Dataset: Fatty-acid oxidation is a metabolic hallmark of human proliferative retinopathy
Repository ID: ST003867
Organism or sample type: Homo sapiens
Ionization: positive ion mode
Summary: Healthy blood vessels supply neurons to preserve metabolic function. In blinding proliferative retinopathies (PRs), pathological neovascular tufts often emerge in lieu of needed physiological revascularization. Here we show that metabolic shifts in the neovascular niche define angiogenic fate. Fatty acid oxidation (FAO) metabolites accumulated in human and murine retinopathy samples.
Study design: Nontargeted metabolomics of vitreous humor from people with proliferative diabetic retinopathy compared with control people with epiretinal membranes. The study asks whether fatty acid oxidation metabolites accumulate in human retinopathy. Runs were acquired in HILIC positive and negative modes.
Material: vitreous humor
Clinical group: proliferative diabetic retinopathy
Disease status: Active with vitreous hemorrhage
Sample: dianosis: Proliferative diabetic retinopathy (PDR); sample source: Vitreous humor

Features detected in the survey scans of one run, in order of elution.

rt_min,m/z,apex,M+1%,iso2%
3.91,162.076,7.3e5,-,-
3.92,169.097,5.0e5,-,-
3.93,140.071,4.2e5,-,-
3.93,126.055,3.3e5,-,-
3.93,201.123,1.5e5,-,-
3.94,144.065,6.8e5,-,-
3.94,163.060,1.9e5,-,-
3.94,206.139,1.4e5,-,-
3.95,183.051,7.0e5,-,-
3.95,241.093,6.2e5,11,-
3.95,171.088,4.6e5,-,-
3.95,157.097,4.4e5,-,-
3.96,89.060,7.9e5,-,-
3.96,139.087,1.8e5,-,-
3.96,224.066,1.5e5,-,-
3.97,134.060,6.7e5,-,-
3.97,133.086,3.5e5,-,-
3.97,556.442,1.7e5,36,-
3.97,199.082,4.9e5,-,-
3.98,173.078,2.6e5,-,-
3.98,206.066,2.0e5,-,-
3.99,168.123,2.2e5,-,-
4.02,213.098,7.4e5,-,-
4.02,258.054,1.5e5,-,-
4.02,185.128,1.4e5,-,-
4.03,130.086,3.4e5,-,-
4.04,250.093,2.7e5,-,-
4.04,125.034,3.9e5,-,-
4.04,185.103,2.2e5,-,-
4.05,151.168,6.5e5,-,-
4.06,83.049,1.4e5,-,-
4.07,341.997,3.1e5,19,-
4.07,245.068,2.2e5,-,-
4.07,209.049,1.8e5,-,-
4.07,334.092,1.4e5,-,-
4.08,110.020,9.9e5,-,-
4.09,202.071,4.7e5,14,-
4.09,152.070,4.3e5,-,-
4.09,209.050,2.4e5,-,-
4.09,343.094,1.9e5,-,-
4.10,130.061,2.2e5,-,-
4.10,147.065,1.3e5,-,-
4.10,257.955,1.2e5,-,-
4.11,232.027,1.3e5,-,-
4.11,118.086,1.0e6,-,-
4.11,245.070,4.9e5,-,-
4.11,349.050,3.0e5,-,-
4.11,391.284,2.8e5,-,-
4.11,584.473,1.3e5,-,-
4.11,288.950,1.2e5,-,-
4.12,110.020,1.2e6,-,-
4.12,155.041,1.3e5,-,-
4.13,225.050,1.9e5,-,-
4.13,260.096,1.5e5,-,-
4.13,173.081,1.4e5,-,-
4.13,177.043,1.4e5,-,-
4.14,141.066,5.0e5,-,-
4.14,121.040,4.0e5,-,-
4.14,147.076,3.3e5,-,-
4.14,192.048,2.7e5,-,-
4.14,247.083,1.8e5,-,-
4.14,197.056,1.6e5,-,-
4.14,221.153,1.6e5,-,-
4.14,80.948,1.4e5,-,-
4.15,179.041,1.8e5,-,-
4.15,213.052,1.3e5,-,-
4.16,338.050,3.3e5,-,-
4.16,115.050,2.7e5,-,-
4.16,340.047,2.4e5,-,-
4.16,446.053,1.9e5,-,-
4.16,444.056,1.8e5,-,-
4.16,336.053,1.5e5,-,-
4.17,86.060,7.1e5,-,-
4.17,223.071,5.9e5,-,-
4.17,245.083,5.3e5,-,-
4.17,323.054,1.5e5,-,-
4.17,133.061,1.4e5,-,-
4.18,100.076,1.4e6,-,-
4.18,211.060,3.7e5,-,-
4.18,216.159,1.8e5,-,-
4.18,211.062,1.8e5,-,-
4.18,76.076,1.4e5,-,-
4.18,214.084,1.2e5,-,-
4.19,118.086,1.6e6,7,-
4.19,259.092,1.2e6,-,-
4.19,209.060,3.3e5,-,-
4.19,272.113,1.2e5,-,-
4.20,139.050,5.7e5,-,-
4.20,246.074,4.9e5,-,-
4.20,209.061,3.8e5,-,-
4.20,193.061,2.7e5,-,-
4.20,270.217,2.1e5,-,-
4.20,166.050,1.7e5,-,-
4.20,600.468,1.5e5,-,-
4.21,125.034,1.7e6,-,-
4.21,209.051,3.5e5,-,-
4.21,151.039,1.6e5,-,-
4.22,181.061,2.7e5,-,-
4.22,113.034,2.0e5,-,-
4.22,109.522,1.6e5,-,-
4.22,185.056,1.2e5,-,-
4.23,118.086,1.5e6,-,-
4.23,247.081,7.5e5,13,-
4.23,169.049,3.2e5,-,-
4.23,227.211,2.7e5,-,-
4.23,169.061,2.5e5,-,-
4.23,334.972,1.6e5,-,-
4.23,99.013,1.3e5,-,-
4.23,148.039,1.3e5,-,-
4.24,167.045,9.2e5,8,-
4.24,217.107,7.0e5,-,-
4.24,245.070,4.8e5,-,-
4.24,151.050,3.9e5,-,-
4.24,169.031,3.6e5,-,-
4.24,173.067,2.7e5,-,-
4.24,245.085,2.2e5,-,-
4.24,112.039,1.9e5,-,-
4.24,162.055,1.9e5,-,-
4.24,163.050,1.5e5,-,-
4.24,245.513,1.4e5,-,-
4.24,157.049,1.4e5,-,-
4.24,98.060,1.3e5,-,-
4.25,204.087,7.5e5,-,-
4.25,308.076,5.3e5,19,-
4.25,570.457,1.8e5,-,-
4.25,343.113,1.7e5,-,-
4.25,304.102,1.7e5,-,-
4.25,401.964,1.2e5,-,-
4.25,156.042,1.3e5,-,-
4.25,243.098,1.3e5,-,-
4.25,211.065,1.2e5,-,-
4.26,169.039,4.1e5,-,-
4.26,159.030,3.1e5,-,-
4.26,287.106,2.3e5,-,-
4.26,99.013,1.3e5,-,-
4.27,169.032,4.5e5,-,-
4.27,326.087,2.1e5,-,-
4.27,614.483,2.1e5,-,-
4.27,214.084,1.8e5,-,-
4.28,188.092,2.4e5,-,-
4.28,298.097,1.8e5,-,-
4.28,141.127,1.7e5,-,-
4.29,206.102,6.9e5,13,-
4.29,213.079,3.4e5,-,-
4.29,213.983,3.0e5,-,-
4.29,169.122,2.6e5,-,-
4.29,215.980,1.2e5,-,-
4.30,191.017,3.0e5,-,-
4.30,271.092,2.2e5,-,-
4.30,286.076,1.2e5,-,-
4.31,162.076,3.0e5,-,-
4.31,169.040,1.6e5,-,-
4.31,99.013,1.5e5,-,-
4.31,169.285,1.3e5,-,-
4.31,392.067,1.3e5,-,-
4.31,210.062,1.0e6,-,-
4.31,295.033,4.2e5,-,-
4.31,299.958,2.6e5,-,-
4.32,286.103,1.5e6,-,-
4.32,293.035,1.2e6,-,-
4.32,419.975,2.0e5,-,-
4.32,76.039,1.3e5,-,-
4.33,144.102,2.9e5,-,-
4.33,133.086,1.8e5,-,-
4.33,126.091,1.5e5,-,-
4.33,183.065,1.3e5,-,-
4.33,182.081,1.2e5,-,-
4.33,523.042,1.2e5,-,-
4.34,141.041,1.4e6,-,-
4.34,75.055,1.0e6,-,-
4.34,170.032,8.0e5,-,-
4.34,185.030,3.5e5,-,-
4.34,376.124,2.9e5,-,-
4.34,168.065,2.3e5,-,-
4.34,167.020,1.3e5,-,-
4.34,147.011,1.3e5,-,-
4.35,195.113,1.6e6,9,-
4.35,74.096,1.5e6,-,-
4.35,195.123,1.3e6,9,-
4.35,263.103,5.0e5,13,-
4.35,186.076,3.2e5,-,-
4.35,158.117,1.8e5,-,-
4.36,224.988,1.7e5,-,-
4.36,269.113,1.4e5,-,-
4.36,170.961,1.2e5,-,-
4.37,138.055,6.9e5,-,-
4.37,204.069,2.6e5,-,-
4.37,125.023,1.4e5,-,-
4.38,232.064,2.8e5,-,-
4.38,408.062,1.6e5,-,-
4.38,266.069,1.5e5,-,-
4.38,300.051,6.6e5,15,-
4.38,99.080,4.3e5,-,-
4.38,342.139,2.6e5,-,-
4.38,109.028,2.3e5,-,-
4.38,534.181,1.6e5,-,-
4.38,254.986,1.4e5,-,-
4.39,217.107,5.5e5,-,-
4.39,246.097,2.3e5,-,-
4.39,205.016,2.0e5,-,-
